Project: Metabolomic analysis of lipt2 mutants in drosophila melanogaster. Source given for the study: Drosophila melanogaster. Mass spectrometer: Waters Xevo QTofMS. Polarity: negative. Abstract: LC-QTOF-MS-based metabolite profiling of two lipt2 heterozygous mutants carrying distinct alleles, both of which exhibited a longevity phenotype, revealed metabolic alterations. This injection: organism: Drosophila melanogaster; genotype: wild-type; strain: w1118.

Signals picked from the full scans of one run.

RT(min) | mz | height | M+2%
9.21 | 103.042 | 4.1e0 | -
9.23 | 128.961 | 1.3e1 | -
9.25 | 116.973 | 7.1e0 | -
9.27 | 155.069 | 1.3e1 | -
9.27 | 91.001 | 9.1e0 | -
9.27 | 87.044 | 5.5e0 | -
9.33 | 111.083 | 3.0e0 | -
9.36 | 128.956 | 1.0e1 | -
9.36 | 299.001 | 1.0e1 | -
9.36 | 157.084 | 6.1e0 | -
9.36 | 144.975 | 3.0e0 | -
9.36 | 264.939 | 2.0e0 | -
9.37 | 128.004 | 6.5e0 | -
9.37 | 72.942 | 3.0e0 | -
9.37 | 99.046 | 3.0e0 | -
9.40 | 157.998 | 4.7e0 | -
9.40 | 244.148 | 3.0e0 | -
9.42 | 174.956 | 7.1e0 | -
9.43 | 240.964 | 1.1e1 | -
9.43 | 96.965 | 6.1e0 | -
9.46 | 299.008 | 6.7e0 | -
9.47 | 89.022 | 1.2e1 | -
9.47 | 102.956 | 5.9e0 | -
9.50 | 99.008 | 2.0e0 | -
9.51 | 105.014 | 5.1e0 | -
9.53 | 527.977 | 3.0e0 | -
9.54 | 157.088 | 9.1e0 | -
9.54 | 120.037 | 4.1e0 | -
9.56 | 111.077 | 3.0e0 | -
9.56 | 136.042 | 3.0e0 | -
9.57 | 91.001 | 5.1e0 | -
9.58 | 218.006 | 1.3e1 | -
9.58 | 125.040 | 6.1e0 | -
9.61 | 96.963 | 3.0e0 | -
9.62 | 128.961 | 1.4e1 | -
9.63 | 89.024 | 7.0e0 | -
9.64 | 157.089 | 8.1e0 | -
9.65 | 203.987 | 6.1e0 | -
9.67 | 89.019 | 7.1e0 | -
9.67 | 96.968 | 5.1e0 | -
9.69 | 102.957 | 6.2e0 | -
9.69 | 127.999 | 6.1e0 | -
9.70 | 111.078 | 3.0e0 | -
9.74 | 144.970 | 6.1e0 | -
9.75 | 132.947 | 4.1e0 | -
9.75 | 192.951 | 4.1e0 | -
9.76 | 199.142 | 4.1e0 | -
9.76 | 141.237 | 3.0e0 | -
9.81 | 91.003 | 6.1e0 | -
9.81 | 244.146 | 3.0e0 | -
9.83 | 156.103 | 4.1e0 | -
9.83 | 105.016 | 4.1e0 | -
9.83 | 144.069 | 3.0e0 | -
9.84 | 143.023 | 1.0e1 | -
9.84 | 505.984 | 8.1e0 | -
9.85 | 218.011 | 1.0e1 | -
9.88 | 60.016 | 1.3e1 | -
9.89 | 209.007 | 3.0e0 | -
9.89 | 73.029 | 2.0e0 | -
9.91 | 218.007 | 1.3e1 | -
9.93 | 89.024 | 9.1e0 | -
9.93 | 170.085 | 4.0e0 | -
9.93 | 191.095 | 2.0e0 | -
9.96 | 201.024 | 1.1e1 | -
9.96 | 87.047 | 5.4e0 | -
9.97 | 182.981 | 9.1e0 | -
9.97 | 105.013 | 5.1e0 | -
9.98 | 314.973 | 4.1e0 | -
9.98 | 158.108 | 2.0e0 | -
10.00 | 201.022 | 9.7e0 | -
10.04 | 244.156 | 4.6e0 | -
10.06 | 89.024 | 7.9e0 | -
10.06 | 182.962 | 2.0e0 | -
10.09 | 125.042 | 5.1e0 | -
10.12 | 87.045 | 6.1e0 | -
10.12 | 187.004 | 3.0e0 | -
10.14 | 219.006 | 7.1e0 | -
10.14 | 91.002 | 4.1e0 | -
10.14 | 96.047 | 2.0e0 | -
10.16 | 128.962 | 7.4e0 | -
10.17 | 360.964 | 2.0e0 | -
10.18 | 142.772 | 3.0e0 | -
10.20 | 102.957 | 4.4e0 | -
10.20 | 72.937 | 3.0e0 | -
10.24 | 158.989 | 1.2e1 | -
10.24 | 129.006 | 5.1e0 | -
10.25 | 505.979 | 8.1e0 | -
10.27 | 115.075 | 1.0e1 | -
10.27 | 224.974 | 3.0e0 | -
10.30 | 135.051 | 3.0e0 | -
10.31 | 155.075 | 1.1e1 | -
10.31 | 409.184 | 5.1e0 | -
10.32 | 91.006 | 4.1e0 | -
10.37 | 169.053 | 2.0e0 | -
10.38 | 299.006 | 9.1e0 | -
10.40 | 105.020 | 7.1e0 | -
10.41 | 116.964 | 4.1e0 | -
10.41 | 61.017 | 3.0e0 | -
10.42 | 220.997 | 5.1e0 | -
10.44 | 74.943 | 2.0e0 | -
10.45 | 208.998 | 3.0e0 | -
10.46 | 89.022 | 9.3e0 | -
10.46 | 242.968 | 8.1e0 | -
10.48 | 101.025 | 1.1e1 | -
10.48 | 128.954 | 1.0e1 | -
10.48 | 102.953 | 6.1e0 | -
10.49 | 188.971 | 1.4e1 | -
10.53 | 170.085 | 2.0e0 | -
10.54 | 158.991 | 1.3e1 | -
10.56 | 186.112 | 1.1e1 | -
10.65 | 155.067 | 8.1e0 | -
10.65 | 96.965 | 6.1e0 | -
10.66 | 90.997 | 6.8e0 | -
10.70 | 89.022 | 1.1e1 | -
10.70 | 788.089 | 9.1e0 | -
10.72 | 144.981 | 4.1e0 | -
10.72 | 192.961 | 3.0e0 | -
10.77 | 128.964 | 7.1e0 | -
10.79 | 105.021 | 7.1e0 | -
10.79 | 157.992 | 4.1e0 | -
10.79 | 144.968 | 3.0e0 | -
10.81 | 201.019 | 8.1e0 | -
10.82 | 73.029 | 3.0e0 | -
10.82 | 202.027 | 3.0e0 | -
10.82 | 129.093 | 2.0e0 | -
10.83 | 244.971 | 5.1e0 | -
10.84 | 99.046 | 3.0e0 | -
10.85 | 155.072 | 9.1e0 | -
10.85 | 91.002 | 7.1e0 | -
10.88 | 121.027 | 5.3e0 | -
10.89 | 305.007 | 2.0e0 | -
10.90 | 158.987 | 1.3e1 | -
10.90 | 218.004 | 8.1e0 | -
10.90 | 220.999 | 4.1e0 | -
10.91 | 87.041 | 4.1e0 | -
10.93 | 128.960 | 1.2e1 | -
10.93 | 155.069 | 8.1e0 | -
10.94 | 102.960 | 6.1e0 | -
10.94 | 70.947 | 5.1e0 | -
10.95 | 128.003 | 9.1e0 | -
10.95 | 157.086 | 8.1e0 | -
10.95 | 105.023 | 3.0e0 | -
10.96 | 91.000 | 6.1e0 | -
11.08 | 60.019 | 9.1e0 | -
11.08 | 244.157 | 4.1e0 | -
11.08 | 111.083 | 3.0e0 | -
11.09 | 223.021 | 5.3e0 | -
11.09 | 135.045 | 3.0e0 | -
11.11 | 89.023 | 1.0e1 | -
11.15 | 116.975 | 6.1e0 | -
11.15 | 87.043 | 4.1e0 | -
11.18 | 158.987 | 8.1e0 | -
11.18 | 102.953 | 7.1e0 | -
11.21 | 96.969 | 9.1e0 | -
11.22 | 188.973 | 1.0e1 | -
11.25 | 156.106 | 3.0e0 | -
11.26 | 219.015 | 3.0e0 | -
11.28 | 125.043 | 6.8e0 | -
11.28 | 87.037 | 5.1e0 | -
11.29 | 105.016 | 5.1e0 | -
11.30 | 61.017 | 5.1e0 | -
11.33 | 102.958 | 5.8e0 | -
11.33 | 341.108 | 3.0e0 | -
11.34 | 89.023 | 9.1e0 | -
11.34 | 130.951 | 5.1e0 | -
11.34 | 101.025 | 4.1e0 | -
11.36 | 218.007 | 6.1e0 | -
11.36 | 128.008 | 6.1e0 | -
11.36 | 242.960 | 3.0e0 | -
11.38 | 116.972 | 9.1e0 | -
11.39 | 154.084 | 4.1e0 | -
11.39 | 120.039 | 4.1e0 | -
11.41 | 102.054 | 2.0e0 | -
11.43 | 284.984 | 3.0e0 | -
11.45 | 157.997 | 6.1e0 | -
11.46 | 96.042 | 2.0e0 | -
11.47 | 158.995 | 1.0e1 | -
11.47 | 505.991 | 3.0e0 | -
11.50 | 87.044 | 5.1e0 | -
11.50 | 117.055 | 2.0e0 | -
11.51 | 154.081 | 4.1e0 | -
11.53 | 128.002 | 9.1e0 | -
11.53 | 91.003 | 5.1e0 | -
11.55 | 60.017 | 1.1e1 | -
11.55 | 105.018 | 6.1e0 | -
11.55 | 125.047 | 4.7e0 | -
11.57 | 87.046 | 7.1e0 | -
11.57 | 505.991 | 3.0e0 | -
11.58 | 89.027 | 1.0e1 | -
11.59 | 116.976 | 5.1e0 | -
11.59 | 148.061 | 2.0e0 | -
11.60 | 228.162 | 5.1e0 | -
11.61 | 180.972 | 4.1e0 | -
11.62 | 218.003 | 7.1e0 | -
11.62 | 201.109 | 2.0e0 | -
11.65 | 157.085 | 7.1e0 | -
11.65 | 201.021 | 6.1e0 | -
11.66 | 60.016 | 1.2e1 | -
11.66 | 204.123 | 4.1e0 | -
11.67 | 116.971 | 6.1e0 | -
